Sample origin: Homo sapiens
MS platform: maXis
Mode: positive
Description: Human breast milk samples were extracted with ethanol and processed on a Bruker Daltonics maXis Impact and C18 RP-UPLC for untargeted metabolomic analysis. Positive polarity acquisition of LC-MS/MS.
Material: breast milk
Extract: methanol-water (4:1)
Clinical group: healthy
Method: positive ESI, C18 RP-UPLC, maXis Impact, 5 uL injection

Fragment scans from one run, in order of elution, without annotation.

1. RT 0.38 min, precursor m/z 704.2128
M/Z: 145.0501, 163.0599, 272.0666, 281.0714, 325.1134, 353.0916, 362.0974, 363.0997, 365.1057, 366.1092
Abundance: 40, 105, 23, 21, 45, 59, 311, 27, 999, 67

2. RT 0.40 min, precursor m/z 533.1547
M/Z: 170.0380, 182.0333, 191.0387, 200.0443, 219.0183, 242.0548, 254.0569, 261.0299, 263.0596, 272.0651, 279.0398, 281.0724, 303.0377, 321.0506, 332.0838, 344.0860, 353.0909, 354.0951, 362.0970, 363.0632, 363.0971, 381.0664
Abundance: 25, 189, 382, 195, 35, 50, 35, 101, 266, 433, 118, 222, 28, 153, 31, 138, 347, 28, 999, 49, 118, 40

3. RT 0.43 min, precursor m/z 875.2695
M/Z: 353.0876, 362.0966, 363.0975, 364.0949, 533.1547, 533.6543, 534.1575
Abundance: 40, 999, 51, 31, 118, 59, 24

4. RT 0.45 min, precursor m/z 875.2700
M/Z: 353.0934, 362.0966, 363.0985, 364.0915, 533.1550, 533.6601
Abundance: 37, 999, 94, 21, 119, 51

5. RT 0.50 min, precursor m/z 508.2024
M/Z: 85.0285, 103.0535, 120.0809, 121.0841, 131.0510, 148.0756, 149.0601, 166.0856, 167.0948, 182.0289, 191.0360, 204.0884, 365.1042
Abundance: 23, 20, 999, 86, 40, 25, 48, 738, 60, 26, 46, 21, 170

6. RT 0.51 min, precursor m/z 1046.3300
M/Z: 145.0501, 163.0592, 325.1161, 326.1161, 343.1245, 362.0970, 363.0968, 364.0901, 365.1039, 366.1071, 533.1541, 533.6586, 534.1563, 534.6531, 535.1476
Abundance: 22, 52, 63, 30, 57, 999, 91, 37, 254, 28, 442, 207, 62, 22, 21

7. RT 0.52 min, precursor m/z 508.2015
M/Z: 93.0717, 103.0533, 107.0502, 120.0808, 121.0849, 131.0508, 149.0608, 166.0859, 167.0859, 182.0287, 182.9961, 191.0375, 203.0631, 204.0869, 264.0633, 272.0704, 279.0388, 331.0989, 362.1031, 365.1024
Abundance: 21, 33, 35, 999, 93, 56, 60, 807, 47, 24, 27, 22, 23, 34, 25, 34, 38, 41, 21, 152

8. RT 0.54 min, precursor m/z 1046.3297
M/Z: 163.0610, 325.1124, 343.1223, 362.0966, 363.1034, 364.0969, 365.1059, 533.1544, 533.6561, 534.1574, 534.6738
Abundance: 60, 56, 43, 999, 74, 24, 146, 436, 169, 105, 27

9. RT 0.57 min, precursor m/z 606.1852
M/Z: 173.0286, 182.0328, 192.0473, 193.0347, 218.0967, 261.0244, 263.0557, 264.0661, 272.0700, 273.0754, 279.0383, 281.0699, 282.0928, 321.0497, 344.0857, 353.0895, 362.0999, 363.1012, 365.0966, 366.0943, 435.1233, 436.1512
Abundance: 102, 211, 85, 131, 88, 130, 225, 398, 333, 133, 102, 344, 84, 104, 230, 669, 854, 173, 160, 82, 999, 102

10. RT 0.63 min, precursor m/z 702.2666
M/Z: 91.0405, 97.0306, 145.0490, 163.0603, 164.0642, 191.0385, 200.0436, 272.0644, 281.0715, 321.0486, 325.1147, 332.0864, 343.1234, 344.0856, 353.0923, 362.0961, 363.0985, 365.1050
Abundance: 27, 22, 163, 337, 34, 25, 22, 115, 41, 33, 142, 22, 48, 28, 143, 999, 72, 183

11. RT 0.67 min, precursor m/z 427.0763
M/Z: 102.9993, 116.9874, 159.0020, 171.0260, 177.0048, 182.0416, 185.0102, 189.0067, 191.0403, 195.0125, 200.0405, 201.0091, 203.0205, 219.0161, 229.0672, 231.0126, 238.0383, 261.0269, 261.3099, 262.0272, 279.0392, 281.0427
Abundance: 63, 52, 84, 56, 48, 102, 81, 91, 84, 73, 46, 63, 80, 109, 52, 91, 55, 381, 46, 67, 999, 71

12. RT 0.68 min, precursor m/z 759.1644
M/Z: 261.0239, 262.0300, 279.0394, 321.0500, 323.0451, 336.0373, 362.0943, 365.1053, 393.0743, 417.0488, 418.0505, 419.0489, 434.0819, 435.0567, 437.0587, 441.1031, 469.0626, 483.1001, 484.1048, 492.1161, 603.1436, 604.1514
Abundance: 253, 117, 536, 854, 84, 75, 135, 231, 134, 261, 73, 67, 71, 524, 192, 86, 85, 999, 270, 69, 426, 103

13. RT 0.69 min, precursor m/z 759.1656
M/Z: 168.0727, 171.0011, 261.0286, 279.0386, 280.0461, 313.0660, 321.0500, 362.0892, 393.0781, 417.0459, 418.0463, 419.0530, 435.0566, 437.0528, 483.1032, 484.0913, 485.1128, 511.0127, 514.0657, 543.1230, 562.5463, 603.1447
Abundance: 67, 63, 202, 248, 97, 63, 435, 90, 92, 234, 88, 233, 315, 266, 999, 72, 123, 73, 64, 77, 76, 551

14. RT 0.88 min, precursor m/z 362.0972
M/Z: 85.0285, 124.9955, 127.0403, 128.0399, 133.0617, 134.9400, 144.0041, 144.0280, 146.0290, 156.0379, 177.0087, 179.0235, 182.0298, 183.0340, 186.0257, 191.0375, 203.0491, 261.0255, 279.0350, 291.0443, 347.0918, 354.0969
Abundance: 366, 293, 866, 265, 291, 270, 300, 347, 280, 319, 394, 354, 340, 275, 286, 999, 331, 361, 713, 296, 377, 282

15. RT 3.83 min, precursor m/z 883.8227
M/Z: 119.0812, 169.1336, 183.1478, 197.1269, 199.1815, 205.1188, 211.1437, 227.1751, 230.1121, 252.1116, 280.1672, 282.1795, 298.1751, 365.2053, 426.2334, 448.2295, 572.3246, 572.8306, 589.3230, 729.4014, 804.4528, 862.4784
Abundance: 458, 802, 614, 508, 756, 622, 598, 657, 692, 514, 940, 562, 688, 487, 672, 901, 999, 508, 925, 854, 512, 791

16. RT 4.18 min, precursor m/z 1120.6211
M/Z: 197.1284, 199.1793, 227.1769, 243.1092, 372.1517, 408.2286, 415.2562, 426.2356, 448.2317, 470.2738, 572.3246, 572.8340, 598.3177, 711.4001, 729.4083, 757.9154, 784.9432, 785.4493, 785.9434, 862.4881, 896.4903, 1120.6150
Abundance: 391, 578, 435, 465, 454, 367, 465, 999, 402, 376, 662, 373, 739, 428, 654, 387, 534, 560, 392, 546, 414, 505

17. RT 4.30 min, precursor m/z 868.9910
M/Z: 110.0714, 136.0760, 169.1357, 183.1493, 197.1282, 199.1809, 205.1179, 211.1449, 227.1744, 230.1123, 252.1070, 280.1662, 282.1813, 298.1783, 372.1510, 448.2329, 572.3268, 572.8307, 711.4055, 729.4062, 862.4742, 863.4819
Abundance: 401, 343, 547, 332, 537, 879, 766, 508, 999, 499, 550, 824, 359, 394, 320, 638, 371, 310, 539, 413, 636, 416

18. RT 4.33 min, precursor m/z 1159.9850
M/Z: 197.1297, 199.1812, 227.1756, 426.2325, 448.2249, 485.2378, 582.3682, 666.3635, 711.4048, 729.4008, 784.9382, 785.4438, 785.9485, 824.4862, 862.4771, 863.4800, 871.5007, 952.5366, 953.0516, 1143.6501, 1144.6550, 1158.3114
Abundance: 205, 723, 999, 248, 300, 190, 196, 222, 363, 191, 399, 381, 315, 195, 546, 240, 188, 182, 176, 726, 455, 407

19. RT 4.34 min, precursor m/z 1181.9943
M/Z: 157.1329, 185.1280, 197.1266, 298.2132, 299.2124, 411.2951, 426.2334, 529.2958, 572.3325, 636.3749, 666.3777, 729.4037, 740.3748, 782.4460, 785.9486, 862.4824, 907.0414, 988.5488, 1121.6919, 1143.6545, 1144.6504, 1181.9993
Abundance: 357, 719, 146, 999, 182, 179, 274, 157, 184, 216, 163, 249, 178, 190, 213, 216, 161, 250, 211, 487, 330, 325

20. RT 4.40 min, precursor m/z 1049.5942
M/Z: 136.0756, 169.1321, 197.1283, 205.1178, 211.1445, 280.1651, 282.1802, 298.1745, 327.2118, 361.7189, 362.2179, 408.2224, 418.2598, 426.2330, 448.2277, 474.7988, 572.3297, 572.8266, 716.9130, 729.4048, 785.4397, 862.4771
Abundance: 415, 584, 800, 662, 465, 836, 482, 749, 566, 504, 436, 660, 488, 847, 528, 430, 603, 567, 409, 612, 486, 999

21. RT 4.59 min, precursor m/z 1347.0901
M/Z: 169.1346, 197.1277, 268.1626, 325.1860, 396.2223, 397.2285, 509.3080, 566.3271, 580.3399, 622.3945, 623.3961, 679.4098, 680.4047, 792.4897, 862.4833, 866.4758, 905.5812, 1144.6576, 1290.0649, 1290.3955, 1290.7150, 1347.0974
Abundance: 312, 298, 199, 791, 999, 210, 441, 399, 238, 490, 224, 272, 224, 285, 225, 242, 184, 222, 305, 300, 180, 552

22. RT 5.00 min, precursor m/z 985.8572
M/Z: 115.0856, 129.1007, 183.1506, 198.1223, 211.1434, 226.1195, 226.1529, 260.1037, 280.1682, 309.1570, 323.1730, 327.1652, 339.2021, 354.1774, 408.2605, 436.2523, 470.2393, 507.2249, 511.2854, 572.3259, 598.2972, 624.3755
Abundance: 294, 178, 545, 232, 454, 999, 227, 214, 201, 179, 251, 189, 220, 308, 130, 206, 164, 140, 151, 199, 167, 192

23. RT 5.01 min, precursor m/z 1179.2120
M/Z: 183.1467, 184.1531, 211.1434, 226.1181, 226.1572, 257.1260, 322.1735, 323.1718, 327.1647, 408.2631, 426.2347, 436.2526, 437.2591, 452.2877, 470.2380, 511.2867, 598.3008, 697.3641, 704.4253, 704.9186, 1059.6218, 1143.6467
Abundance: 184, 240, 402, 999, 160, 171, 155, 238, 245, 158, 153, 405, 211, 150, 186, 307, 357, 166, 202, 169, 184, 189

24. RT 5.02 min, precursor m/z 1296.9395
M/Z: 129.1017, 183.1533, 198.1220, 211.1440, 226.1199, 226.1561, 260.1046, 309.1544, 323.1724, 327.1669, 339.2040, 408.2625, 436.2548, 437.2590, 598.3008, 624.3724, 625.3721, 697.3674, 704.4298, 1048.0934, 1059.6266, 1143.6553
Abundance: 210, 189, 237, 341, 999, 211, 175, 195, 366, 299, 190, 185, 622, 206, 223, 154, 151, 157, 197, 152, 184, 156

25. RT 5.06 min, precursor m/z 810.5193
M/Z: 86.0981, 115.0875, 129.1017, 159.0936, 183.1490, 197.1303, 198.1231, 211.1428, 217.1310, 226.1192, 226.1588, 227.1203, 245.1290, 309.1538, 323.1716, 327.1682, 354.1754, 396.2317, 453.2441, 470.2373, 507.2260, 527.3184
Abundance: 124, 167, 226, 136, 568, 136, 257, 499, 241, 999, 200, 211, 130, 180, 137, 124, 193, 131, 140, 174, 222, 224

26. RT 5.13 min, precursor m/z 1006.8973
M/Z: 110.0697, 169.1321, 183.1499, 198.1236, 211.1433, 226.1188, 312.1904, 323.1732, 327.1674, 339.2014, 354.1751, 436.2528, 453.2444, 470.2463, 507.2213, 509.3069, 511.2881, 527.3175, 528.3241, 598.3069, 624.3676, 697.3719
Abundance: 156, 151, 505, 190, 349, 999, 172, 283, 160, 148, 303, 278, 151, 158, 158, 149, 238, 243, 125, 180, 302, 132

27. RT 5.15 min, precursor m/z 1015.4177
M/Z: 86.0967, 169.1000, 169.1352, 183.1492, 198.1275, 200.1375, 211.1440, 226.1179, 226.1524, 327.1588, 339.2019, 354.1792, 410.2306, 426.2319, 436.2581, 453.2424, 487.2311, 487.2709, 507.2267, 509.3047, 598.2997, 624.3683
Abundance: 145, 157, 140, 425, 179, 141, 603, 999, 154, 136, 167, 151, 168, 144, 199, 202, 161, 137, 152, 180, 160, 186

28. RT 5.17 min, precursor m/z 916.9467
M/Z: 101.0729, 110.0685, 115.0879, 183.1478, 197.1284, 198.1241, 205.1159, 211.1451, 226.1174, 226.1525, 268.1306, 323.1709, 325.1869, 327.1663, 354.1756, 436.2520, 507.2214, 533.3056, 598.2994, 624.3719, 640.3757, 697.3702
Abundance: 144, 166, 173, 352, 192, 153, 123, 265, 999, 173, 135, 369, 152, 132, 243, 162, 146, 126, 131, 174, 175, 183

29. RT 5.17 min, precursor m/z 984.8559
M/Z: 110.0700, 169.1310, 183.1494, 197.1278, 198.1235, 211.1439, 226.1197, 226.1537, 227.1236, 309.1564, 323.1712, 325.1840, 327.1629, 339.2034, 354.1798, 396.2231, 436.2546, 507.2282, 598.3030, 611.8697, 624.3671, 697.3686
Abundance: 224, 227, 500, 226, 184, 447, 999, 235, 213, 167, 359, 174, 243, 196, 251, 164, 278, 264, 162, 165, 215, 189

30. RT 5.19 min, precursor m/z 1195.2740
M/Z: 183.1492, 198.1229, 211.1448, 226.1183, 257.1247, 268.1283, 286.1419, 323.1708, 327.1629, 339.2012, 371.2286, 381.2139, 399.2231, 436.2558, 470.2454, 507.2241, 511.2900, 598.2992, 624.3704, 1059.6213, 1143.6499, 1144.6565
Abundance: 492, 157, 285, 999, 156, 592, 457, 329, 181, 203, 238, 563, 502, 490, 187, 168, 175, 205, 238, 202, 220, 173

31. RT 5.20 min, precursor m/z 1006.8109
M/Z: 183.1498, 197.1261, 198.1241, 211.1433, 226.1182, 226.1558, 243.1455, 252.1052, 268.1276, 286.1421, 294.1806, 295.1740, 323.1704, 354.1801, 381.2075, 436.2478, 453.2375, 527.3157, 598.3031, 599.3036, 624.3707, 862.4680
Abundance: 604, 149, 127, 218, 999, 117, 109, 119, 127, 189, 129, 111, 243, 214, 191, 150, 125, 201, 210, 117, 151, 118

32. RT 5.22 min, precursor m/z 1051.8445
M/Z: 155.1196, 169.1352, 183.1498, 197.1273, 198.1241, 203.1223, 211.1453, 226.1174, 231.1163, 309.1561, 323.1740, 327.1671, 354.1778, 436.2526, 453.2486, 470.2358, 511.2858, 598.2966, 624.3748, 663.4182, 697.3700, 863.4861
Abundance: 263, 188, 518, 192, 235, 269, 433, 999, 186, 184, 294, 184, 348, 445, 185, 206, 244, 253, 154, 136, 138, 151

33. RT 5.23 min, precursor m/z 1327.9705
M/Z: 183.1482, 211.1458, 226.1174, 268.1289, 286.1400, 309.1583, 323.1692, 327.1657, 381.2141, 382.2116, 399.2197, 408.2645, 436.2527, 452.2896, 470.2536, 511.2861, 598.3075, 624.3721, 697.3689, 862.4702, 905.4897, 1060.5883
Abundance: 245, 478, 999, 527, 413, 263, 253, 449, 693, 227, 625, 234, 799, 251, 274, 338, 358, 359, 303, 261, 242, 374

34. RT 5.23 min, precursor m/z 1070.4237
M/Z: 115.0861, 183.1483, 197.1271, 211.1446, 226.1198, 226.1583, 227.1185, 245.1272, 323.1718, 324.1759, 327.1681, 354.1746, 436.2540, 453.2499, 470.2418, 511.2947, 533.3079, 598.3049, 624.3740, 640.8856, 721.4274, 902.9967
Abundance: 247, 509, 254, 530, 999, 191, 197, 170, 456, 200, 339, 367, 419, 180, 254, 314, 183, 283, 277, 218, 221, 169

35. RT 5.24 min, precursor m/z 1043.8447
M/Z: 101.0683, 169.1323, 183.1487, 211.1423, 226.1180, 226.1513, 247.1355, 262.1174, 268.1317, 286.1418, 339.2036, 340.1613, 367.2339, 388.1635, 436.2461, 453.2497, 487.2654, 566.3229, 624.3597, 625.3618, 627.8539, 890.0450
Abundance: 141, 143, 154, 443, 999, 149, 144, 129, 137, 137, 125, 191, 244, 128, 128, 137, 153, 175, 276, 126, 130, 126

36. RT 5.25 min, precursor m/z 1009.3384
M/Z: 183.1511, 198.1308, 211.1439, 226.1188, 227.1189, 233.1296, 282.1805, 308.1978, 323.1712, 327.1660, 339.2031, 354.1770, 356.1886, 436.2546, 453.2467, 507.2258, 527.3174, 572.3264, 572.8334, 598.2975, 624.3666, 624.4198
Abundance: 246, 132, 287, 999, 146, 115, 108, 121, 188, 127, 139, 120, 125, 111, 115, 125, 133, 138, 107, 120, 150, 116

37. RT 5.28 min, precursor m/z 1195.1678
M/Z: 169.1337, 183.1492, 185.0941, 211.1417, 226.1181, 268.1295, 286.1402, 323.1716, 327.1643, 371.2279, 381.2127, 382.2159, 388.1661, 399.2228, 436.2537, 511.2952, 598.2984, 697.3715, 1059.6257, 1060.5933, 1143.6555, 1144.6398
Abundance: 192, 409, 185, 338, 999, 542, 399, 501, 252, 226, 238, 188, 227, 292, 546, 209, 259, 233, 216, 177, 299, 249

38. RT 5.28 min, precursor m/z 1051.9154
M/Z: 110.0736, 169.1302, 183.1494, 197.1262, 203.1199, 205.1183, 211.1441, 226.1176, 227.1172, 298.1737, 310.2097, 323.1698, 327.1692, 354.1789, 436.2533, 470.2438, 507.2155, 598.3174, 606.3573, 624.3759, 697.3754, 889.5308
Abundance: 287, 226, 636, 302, 370, 235, 572, 999, 227, 200, 225, 440, 361, 306, 261, 262, 284, 205, 250, 224, 255, 284

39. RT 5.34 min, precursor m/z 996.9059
M/Z: 86.1010, 101.0713, 169.1326, 183.1472, 197.1291, 198.1213, 211.1404, 212.1390, 226.1179, 286.1407, 309.1554, 323.1711, 354.1800, 356.1852, 388.1637, 399.2157, 436.2526, 453.2381, 524.3237, 624.3813, 663.4098, 697.3677
Abundance: 168, 250, 214, 406, 229, 282, 347, 163, 999, 327, 224, 201, 300, 167, 211, 165, 226, 219, 185, 277, 173, 198

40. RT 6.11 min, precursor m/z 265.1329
M/Z: 95.9978, 98.9894, 100.9899, 110.9732, 145.0177, 149.0095, 150.0313, 165.0287, 193.0807, 205.0505, 209.1214, 211.0968, 211.1601, 229.1121, 230.1163, 247.0643, 247.1209, 247.1651, 247.1909, 248.1272, 249.1251, 265.1313
Abundance: 25, 37, 26, 41, 40, 34, 26, 37, 28, 28, 27, 247, 26, 242, 39, 40, 555, 26, 28, 93, 30, 999

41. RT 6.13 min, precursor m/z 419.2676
M/Z: 211.0990, 229.1125, 247.1224, 248.1236, 265.1321, 266.1372, 283.1411, 377.2197, 419.2684
Abundance: 110, 108, 555, 79, 999, 102, 100, 27, 34

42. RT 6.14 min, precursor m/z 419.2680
M/Z: 98.9874, 159.0329, 181.0430, 211.1007, 213.1340, 219.9281, 228.0348, 229.1089, 230.1177, 245.0652, 247.1199, 247.1635, 248.1254, 249.1141, 251.9760, 264.0975, 265.1329, 266.1360, 283.1419, 287.0392, 331.0913, 392.2550
Abundance: 24, 28, 24, 140, 26, 27, 25, 184, 36, 25, 572, 27, 51, 26, 31, 27, 999, 73, 119, 26, 27, 24

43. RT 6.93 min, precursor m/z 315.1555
M/Z: 105.0358, 129.0203, 161.0145, 162.0185, 170.9983, 179.0544, 201.0214, 213.0161, 239.1353, 240.1308, 257.1425, 269.0857, 271.0955, 273.9077, 275.1519, 276.1555, 279.1436, 291.1244, 293.1628, 293.3272, 299.1717, 303.1472
Abundance: 70, 32, 30, 30, 44, 74, 40, 29, 104, 68, 310, 66, 113, 30, 999, 85, 57, 31, 300, 33, 68, 29

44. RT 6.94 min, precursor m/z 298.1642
M/Z: 105.0692, 110.9761, 147.1208, 151.0293, 161.0113, 161.9809, 200.8759, 222.9950, 239.1294, 240.1332, 257.1440, 258.1502, 260.1747, 261.1017, 262.2563, 275.1518, 276.1530, 277.1821, 279.1398, 293.1665, 294.1640, 295.1200
Abundance: 54, 83, 55, 56, 53, 106, 55, 62, 455, 86, 331, 82, 71, 56, 55, 999, 130, 82, 143, 400, 161, 59

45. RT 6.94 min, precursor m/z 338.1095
M/Z: 90.9481, 147.0031, 151.0184, 159.0032, 163.0065, 172.9873, 174.9899, 179.0507, 207.0823, 239.1300, 253.0823, 255.1012, 257.1400, 258.1522, 269.0815, 271.0991, 273.1143, 275.1535, 276.1543, 291.1279, 293.1584, 309.1371
Abundance: 135, 102, 125, 116, 89, 90, 200, 145, 144, 196, 101, 172, 258, 103, 172, 271, 121, 999, 200, 427, 201, 240

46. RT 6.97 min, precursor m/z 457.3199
M/Z: 239.1335, 240.1352, 257.1422, 258.1446, 275.1530, 276.1551, 277.1874, 278.1885, 293.1635, 294.1704, 311.1762, 457.3186
Abundance: 161, 43, 269, 31, 999, 111, 45, 22, 369, 34, 26, 21

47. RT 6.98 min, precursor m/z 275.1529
M/Z: 105.0766, 128.9879, 143.0373, 147.0388, 160.0352, 163.0177, 165.0048, 173.0498, 175.0303, 184.0975, 210.1206, 213.0918, 216.9771, 219.0901, 230.9245, 239.1336, 240.1364, 241.1614, 257.1418, 258.1473, 261.3161, 275.1530
Abundance: 14, 29, 17, 14, 13, 17, 15, 16, 24, 12, 12, 13, 13, 18, 13, 203, 24, 12, 246, 57, 13, 999

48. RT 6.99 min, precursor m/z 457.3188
M/Z: 239.1308, 240.1358, 257.1435, 258.1432, 275.1530, 276.1565, 277.1870, 293.1638, 293.2106, 294.1636, 311.1744
Abundance: 231, 23, 282, 43, 999, 100, 52, 484, 21, 79, 58

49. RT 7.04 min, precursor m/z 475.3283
M/Z: 152.8907, 162.9474, 163.0044, 196.9022, 207.0811, 207.9787, 219.0006, 239.1320, 241.0233, 257.1429, 258.1472, 275.1533, 276.1524, 277.1644, 293.0984, 293.1618, 333.0067, 371.1146, 439.3060, 440.3211, 454.1717, 473.3377
Abundance: 30, 47, 30, 35, 28, 40, 46, 140, 35, 180, 107, 999, 72, 36, 31, 284, 30, 34, 33, 54, 29, 55

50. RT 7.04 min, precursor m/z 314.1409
M/Z: 119.0832, 124.9895, 135.0203, 135.1148, 149.0582, 151.0504, 162.9706, 177.0986, 184.1069, 207.1156, 217.1491, 219.9319, 239.1302, 257.1404, 271.0984, 272.1019, 275.1552, 276.1566, 293.1631, 294.1721, 299.1476, 311.1779
Abundance: 89, 63, 79, 142, 120, 103, 66, 66, 70, 58, 58, 61, 453, 450, 180, 72, 999, 214, 800, 104, 61, 101

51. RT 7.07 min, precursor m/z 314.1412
M/Z: 149.0568, 155.0736, 157.0119, 167.0252, 192.1480, 202.8983, 239.1318, 252.0738, 257.1443, 259.0464, 261.2228, 261.8200, 271.0945, 275.1535, 276.1542, 277.1837, 291.1235, 293.1631, 298.1781, 309.1400, 311.1740, 312.1352
Abundance: 59, 54, 65, 52, 55, 48, 194, 49, 325, 53, 75, 61, 77, 999, 293, 64, 123, 491, 50, 112, 59, 73

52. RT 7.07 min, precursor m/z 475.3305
M/Z: 210.8729, 210.9795, 236.1477, 239.1307, 243.1025, 257.1440, 258.1388, 274.0301, 275.1506, 276.1539, 277.1555, 283.8805, 284.0523, 293.1619, 294.1790, 309.1476, 311.1728, 313.2137, 371.1097, 449.0702, 457.3140, 473.3314
Abundance: 70, 44, 51, 211, 46, 240, 51, 53, 999, 195, 87, 46, 43, 440, 87, 58, 99, 73, 65, 50, 51, 46

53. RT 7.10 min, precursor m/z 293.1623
M/Z: 116.0022, 116.9981, 124.9883, 131.0600, 135.9988, 151.0268, 165.0043, 179.0376, 191.9111, 200.9518, 239.1337, 242.8972, 255.0844, 257.1444, 275.1539, 293.1625
Abundance: 89, 62, 60, 77, 64, 58, 54, 56, 55, 68, 274, 66, 50, 130, 999, 635

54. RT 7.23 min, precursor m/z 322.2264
M/Z: 98.9773, 131.0023, 132.0054, 143.0057, 147.9833, 149.0123, 150.9715, 167.0243, 193.1964, 223.0484, 229.0637, 229.2221, 237.9208, 240.0749, 241.9898, 248.2384, 267.1607, 285.1733, 285.2466, 301.1765, 303.1825, 304.1877
Abundance: 57, 99, 99, 59, 63, 264, 60, 274, 50, 62, 59, 51, 49, 52, 72, 69, 134, 189, 86, 51, 999, 191

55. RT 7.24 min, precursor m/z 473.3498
M/Z: 112.0297, 119.0018, 131.0007, 149.0121, 167.0198, 217.1295, 223.0479, 226.1322, 267.1689, 285.1734, 285.2358, 301.1628, 303.1853, 304.1885, 305.1914, 321.1974, 322.2241, 322.7351, 341.2012, 359.2107, 360.2128, 377.2174
Abundance: 90, 91, 186, 173, 210, 349, 799, 112, 136, 356, 223, 99, 999, 73, 81, 314, 245, 97, 153, 483, 141, 183

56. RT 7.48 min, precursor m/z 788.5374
M/Z: 110.1089, 125.0018, 136.9212, 165.0997, 176.8737, 184.0727, 185.1692, 186.0782, 293.0290, 343.3135, 382.1789, 435.1319, 447.4238, 453.8578, 479.1585, 588.5790, 603.5303, 604.5295, 604.5733, 605.5563, 678.8333, 737.6138
Abundance: 34, 101, 34, 34, 41, 999, 36, 34, 45, 36, 34, 38, 39, 51, 34, 38, 339, 70, 78, 64, 46, 44

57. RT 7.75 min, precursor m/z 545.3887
M/Z: 140.0730, 146.9969, 178.0721, 217.0523, 229.0087, 278.0991, 302.2001, 316.7298, 317.1790, 318.1826, 320.2117, 321.1870, 335.1870, 336.1949, 353.1891, 379.1735, 457.2349, 461.2496, 478.3400, 494.0023, 528.4913, 542.2952
Abundance: 41, 38, 31, 33, 26, 33, 26, 30, 913, 113, 40, 45, 999, 142, 31, 27, 28, 29, 33, 26, 32, 25

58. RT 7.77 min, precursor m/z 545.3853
M/Z: 95.0892, 177.1682, 181.0228, 186.8667, 193.0296, 221.0275, 273.1838, 317.1768, 318.1824, 318.2092, 319.1540, 319.1905, 335.1929, 336.1878, 337.0359, 347.2531, 353.2043, 356.1598, 403.1740, 439.0281, 528.4801, 543.5428
Abundance: 103, 65, 62, 50, 65, 60, 57, 999, 57, 74, 50, 103, 701, 170, 54, 59, 103, 64, 55, 64, 57, 59

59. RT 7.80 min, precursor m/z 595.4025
M/Z: 106.0778, 155.0110, 166.9151, 203.0322, 222.1328, 262.2208, 280.7112, 301.2692, 306.0515, 313.2708, 317.1783, 319.1612, 319.1812, 329.1950, 335.1864, 335.2323, 336.1944, 339.2878, 353.1989, 450.7370, 538.1322, 593.3633
Abundance: 74, 86, 72, 78, 76, 68, 87, 72, 65, 80, 589, 61, 80, 64, 999, 74, 317, 68, 104, 62, 68, 77

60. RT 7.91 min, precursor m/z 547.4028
M/Z: 95.0858, 140.0665, 147.0040, 179.1117, 180.9553, 228.1493, 244.1446, 293.1813, 295.2090, 311.1887, 312.1940, 314.2173, 318.1796, 329.1980, 330.2024, 331.2346, 337.1031, 357.1659, 469.0034, 501.0480, 526.7900, 527.0126
Abundance: 26, 29, 27, 28, 25, 25, 28, 264, 41, 999, 291, 32, 37, 741, 161, 56, 30, 24, 26, 26, 25, 29
